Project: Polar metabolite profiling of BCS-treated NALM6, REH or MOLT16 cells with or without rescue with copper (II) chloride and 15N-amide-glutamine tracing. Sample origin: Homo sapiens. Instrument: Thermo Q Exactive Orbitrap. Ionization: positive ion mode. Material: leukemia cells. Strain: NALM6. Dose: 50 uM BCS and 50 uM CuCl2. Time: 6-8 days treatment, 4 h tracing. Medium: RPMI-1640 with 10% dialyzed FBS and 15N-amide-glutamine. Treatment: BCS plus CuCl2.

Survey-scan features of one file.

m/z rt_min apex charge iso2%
485.358 1.96 2.7e5 - -
295.189 1.96 1.7e5 - -
795.566 1.96 1.6e5 - -
370.278 1.96 1.6e5 - -
195.138 1.96 1.4e5 - -
343.186 1.96 1.4e5 - -
209.117 1.96 1.4e5 - -
81.618 1.96 1.3e5 - -
367.267 1.96 1.2e5 - -
291.252 1.96 1.1e5 - -
744.550 1.99 9.1e5 - -
731.538 1.99 8.6e5 - -
184.073 1.99 7.8e5 - -
707.537 1.99 7.5e5 - -
118.065 1.99 7.1e5 - -
813.678 1.99 6.1e5 - -
736.573 1.99 5.7e5 - -
309.226 1.99 5.2e5 - -
522.355 1.99 4.1e5 - -
774.629 1.99 3.9e5 - -
84.507 1.99 3.5e5 - -
862.620 1.99 3.0e5 1 -
811.663 1.99 2.9e5 - -
78.174 1.99 2.9e5 - -
675.537 1.99 2.8e5 - -
731.603 1.99 2.6e5 - -
741.523 1.99 2.6e5 - -
87.175 1.99 2.5e5 - -
327.006 1.99 2.3e5 - -
689.553 1.99 2.1e5 - -
497.343 1.99 2.0e5 - -
87.623 1.99 1.9e5 - -
730.569 1.99 1.8e5 - -
705.522 1.99 1.8e5 - -
721.552 1.99 1.7e5 - -
209.154 1.99 1.7e5 - -
453.368 1.99 1.7e5 - -
242.175 1.99 1.6e5 - -
90.177 1.99 1.6e5 - -
544.341 1.99 1.5e5 - -
175.148 1.99 1.5e5 - -
78.286 1.99 1.4e5 - -
232.119 1.99 1.4e5 - -
87.063 1.99 1.4e5 - -
313.142 1.99 1.4e5 - -
269.137 1.99 1.3e5 - -
191.129 1.99 1.2e5 - -
193.123 1.99 1.2e5 - -
284.069 2.04 1.9e5 - -
358.366 2.04 1.8e5 - -
254.211 2.04 1.3e5 - -
496.339 2.06 8.7e5 - -
176.071 2.06 7.9e5 - -
264.077 2.06 7.8e5 1 30
76.039 2.06 6.1e5 - -
251.185 2.06 4.2e5 - -
525.375 2.06 3.5e5 - -
295.210 2.06 2.9e5 - -
89.842 2.06 2.3e5 - -
178.098 2.06 1.8e5 - -
211.119 2.06 1.6e5 - -
236.114 2.06 1.4e5 - -
341.115 2.06 1.4e5 - -
233.114 2.06 1.4e5 - -
356.013 2.06 1.3e5 - -
523.359 2.06 1.2e5 - -
223.119 2.06 1.2e5 - -
205.159 2.06 1.1e5 - -
476.306 2.08 1.9e5 - -
520.333 2.08 1.3e5 - -
393.158 2.08 8.4e4 - -
98.047 2.11 1.6e5 - -
141.085 2.11 1.5e5 - -
123.079 2.13 6.8e5 - -
100.063 2.13 4.6e5 - -
124.092 2.13 2.1e5 - -
82.053 2.13 2.1e5 - -
373.174 2.13 1.2e5 - -
302.242 2.16 2.4e5 - -
237.169 2.16 1.9e5 - -
120.056 2.16 1.2e5 - -
281.195 2.16 8.5e4 - -
217.107 2.18 1.3e5 - -
380.035 2.18 9.5e4 - -
432.279 2.21 2.3e5 - -
163.133 2.21 1.9e5 - -
171.088 2.21 1.8e5 - -
309.125 2.21 1.5e5 - -
163.148 2.21 1.3e5 - -
113.090 2.21 1.1e5 - -
100.076 2.21 1.0e5 - -
216.195 2.23 2.6e5 - -
180.175 2.23 1.7e5 - -
181.159 2.23 1.1e5 - -
290.239 2.23 8.9e4 - -
348.063 2.26 6.0e5 1 -
175.090 2.26 8.1e4 - -
212.165 2.28 6.4e5 - -
344.226 2.28 5.3e5 - -
178.123 2.28 5.2e5 - -
